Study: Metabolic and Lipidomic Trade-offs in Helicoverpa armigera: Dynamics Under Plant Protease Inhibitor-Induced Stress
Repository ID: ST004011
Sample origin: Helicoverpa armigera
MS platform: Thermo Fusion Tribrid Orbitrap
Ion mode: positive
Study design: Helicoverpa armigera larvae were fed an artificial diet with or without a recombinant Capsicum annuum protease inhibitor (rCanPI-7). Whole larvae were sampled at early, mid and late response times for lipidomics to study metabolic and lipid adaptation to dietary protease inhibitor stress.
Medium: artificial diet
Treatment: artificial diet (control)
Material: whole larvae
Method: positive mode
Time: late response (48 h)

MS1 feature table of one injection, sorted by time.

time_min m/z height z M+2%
7.24 966.631 1.7e5 1 32
7.24 796.550 1.3e5 1 -
7.24 593.287 1.1e5 - -
7.24 745.536 1.0e5 1 -
7.24 456.466 7.3e4 - -
7.24 661.274 6.9e4 - -
7.24 273.221 6.3e4 - -
7.24 511.361 6.0e4 - -
7.24 938.731 5.6e4 - -
7.24 656.511 5.5e4 - -
7.24 679.527 5.3e4 - -
7.24 559.473 5.2e4 - -
7.24 621.473 4.7e4 - -
7.24 356.353 4.3e4 - -
7.27 478.423 9.4e5 1 4
7.27 560.432 2.7e5 1 -
7.27 637.469 9.7e4 2 -
7.27 565.387 8.0e4 1 -
7.27 243.211 7.1e4 - -
7.27 425.378 5.7e4 - -
7.27 778.560 4.5e4 - -
7.27 690.602 4.2e4 - -
7.27 788.580 4.1e4 - -
7.33 723.553 1.5e5 1 -
7.33 511.256 1.4e5 - -
7.33 876.803 1.1e5 1 -
7.33 874.787 1.1e5 1 -
7.33 801.578 1.0e5 1 -
7.33 754.548 6.2e4 1 -
7.33 936.619 6.1e4 1 -
7.36 1058.674 8.0e5 1 22
7.36 359.316 5.7e5 1 -
7.36 341.305 4.5e5 1 -
7.36 397.272 2.6e5 1 -
7.36 790.561 1.7e5 1 -
7.36 443.268 1.6e5 1 -
7.36 376.342 1.0e5 - -
7.36 1080.656 8.6e4 1 -
7.36 899.506 8.3e4 1 -
7.36 437.342 8.2e4 1 -
7.36 648.390 8.0e4 - -
7.36 579.244 7.3e4 - -
7.36 642.532 7.0e4 - -
7.36 552.329 6.2e4 - -
7.36 1053.719 6.0e4 1 -
7.36 853.616 4.9e4 - -
7.36 742.638 4.8e4 1 -
7.36 900.803 4.6e4 - -
7.36 615.958 4.3e4 - -
7.36 872.771 4.2e4 - -
7.42 449.285 5.6e5 1 -
7.42 571.429 9.3e4 2 -
7.42 593.443 8.2e4 2 -
7.42 537.299 7.5e4 1 -
7.42 936.715 6.2e4 - -
7.42 517.273 5.9e4 - -
7.42 339.326 5.1e4 - -
7.42 794.534 5.1e4 1 -
7.42 682.526 5.0e4 - -
7.42 269.248 4.9e4 - -
7.42 465.358 4.3e4 - -
7.42 512.259 4.3e4 - -
7.45 780.554 9.4e4 1 -
7.45 670.526 5.8e4 1 -
7.45 641.520 5.7e4 - -
7.45 502.411 4.4e4 - -
7.48 358.309 2.1e5 - -
7.48 703.526 1.8e5 1 -
7.48 337.330 7.8e4 - -
7.48 557.562 4.2e4 - -
7.51 423.286 1.1e5 - -
7.51 414.358 9.6e4 1 -
7.51 482.457 9.2e4 - -
7.51 832.571 8.2e4 1 -
7.51 549.417 6.6e4 2 -
7.51 512.395 6.3e4 - -
7.51 725.509 5.1e4 1 -
7.51 736.458 4.9e4 - -
7.54 1023.681 4.8e4 - -
7.57 336.326 3.7e5 - -
7.57 590.515 2.7e5 1 -
7.57 788.545 9.5e4 1 -
7.57 699.553 7.4e4 1 -
7.57 645.472 6.7e4 1 -
7.57 589.483 6.2e4 - -
7.57 566.889 6.0e4 - -
7.57 395.389 5.7e4 - -
7.57 435.348 5.6e4 - -
7.57 615.424 5.5e4 - -
7.57 1044.658 5.4e4 - -
7.57 605.478 5.4e4 - -
7.57 653.535 4.9e4 - -
7.60 663.534 5.0e5 1 11
7.60 641.551 2.6e5 1 -
7.60 792.577 1.7e5 - -
7.60 640.517 1.2e5 - -
7.60 605.531 8.7e4 1 -
7.60 527.403 8.3e4 2 -
7.60 675.518 7.1e4 1 -
7.60 498.902 7.1e4 - -
7.60 623.541 7.1e4 - -
7.60 629.477 4.7e4 1 -
7.60 634.877 4.5e4 - -
7.64 950.636 1.6e5 1 -
7.64 955.592 1.3e5 1 -
7.64 840.574 1.1e5 1 -
7.64 505.390 5.7e4 2 -
7.67 426.467 3.3e5 1 -
7.67 436.342 1.1e5 - -
7.67 508.473 4.3e4 - -
7.70 621.525 2.5e5 1 -
7.70 725.568 2.2e5 1 11
7.70 603.514 2.1e5 1 -
7.70 439.342 1.8e5 1 -
7.70 691.513 5.4e4 1 -
7.70 585.504 4.9e4 - -
7.73 661.517 8.5e5 1 -
7.73 942.548 6.0e5 1 15
7.73 494.361 5.3e5 1 -
7.73 397.383 4.8e5 1 4
7.73 279.159 2.0e5 1 -
7.73 456.369 1.8e5 - -
7.73 965.653 1.1e5 - -
7.73 429.240 9.4e4 1 -
7.73 928.531 6.0e4 - -
7.73 337.274 5.4e4 - -
7.73 683.573 4.7e4 1 -
7.76 539.315 9.7e5 1 5
7.76 546.346 8.9e5 1 5
7.76 607.302 4.3e5 1 -
7.76 440.446 1.9e5 1 -
7.76 295.263 1.9e5 1 -
7.76 263.237 1.4e5 1 -
7.76 907.511 1.3e5 1 15
7.76 490.426 1.2e5 1 -
7.76 563.373 9.5e4 1 -
7.76 1055.641 8.8e4 1 24
7.76 1050.684 5.3e4 1 -
7.76 555.289 5.2e4 - -
7.76 551.302 4.7e4 - -
7.76 565.389 4.5e4 - -
7.76 1006.721 4.2e4 1 -
7.79 312.290 1.1e5 - -
7.79 580.341 6.4e4 1 -
7.82 675.290 2.6e5 - -
7.82 496.377 2.5e5 1 -
7.85 453.334 3.3e5 1 -
7.85 616.531 1.6e5 1 -
7.85 259.190 1.2e5 - -
7.85 597.273 1.1e5 - -
7.85 388.342 6.5e4 - -
7.85 437.447 5.2e4 - -
7.85 449.363 4.7e4 - -
7.85 326.342 4.5e4 - -
7.88 393.298 7.3e5 1 -
7.88 470.457 2.9e5 1 -
7.88 814.560 2.4e5 1 -
7.88 409.272 5.0e4 - -
7.88 476.410 4.9e4 - -
7.88 469.308 4.6e4 - -
7.91 792.576 8.1e5 1 12
7.91 750.529 7.1e4 1 -
7.91 966.631 6.4e4 1 -
7.94 950.636 4.3e5 1 20
7.94 955.592 2.5e5 1 27
7.94 545.399 2.2e5 1 -
7.94 828.482 1.5e5 1 19
7.94 676.293 9.6e4 - -
7.94 971.564 5.9e4 1 -
7.94 598.277 4.2e4 - -
7.97 798.566 7.1e5 1 -
7.97 796.550 4.8e5 1 -
7.97 567.381 4.7e5 1 5
7.97 479.373 2.4e5 1 -
7.97 687.532 1.1e5 1 -
7.97 1036.692 8.8e4 - -
7.97 665.261 7.5e4 - -
7.97 415.335 7.2e4 - -
7.97 415.405 6.4e4 1 -
7.97 416.374 5.4e4 - -
7.97 738.552 4.8e4 - -
7.97 381.352 4.7e4 - -
7.97 671.513 4.2e4 - -
8.00 743.277 1.5e5 1 -
8.00 501.356 7.3e4 1 -
8.00 733.249 4.5e4 - -
8.03 368.425 3.0e5 1 -
8.03 673.517 2.3e5 1 12
8.03 964.650 1.8e5 - -
8.03 811.265 8.8e4 1 -
8.03 593.397 7.8e4 1 -
8.03 633.525 4.6e4 - -
8.06 451.499 2.1e5 1 -
8.06 717.630 1.4e5 1 18
8.06 776.545 7.4e4 1 -
8.06 579.499 6.6e4 - -
8.06 879.253 5.8e4 1 -
8.06 316.321 5.7e4 - -
8.06 651.535 5.2e4 - -
8.06 541.353 4.2e4 - -
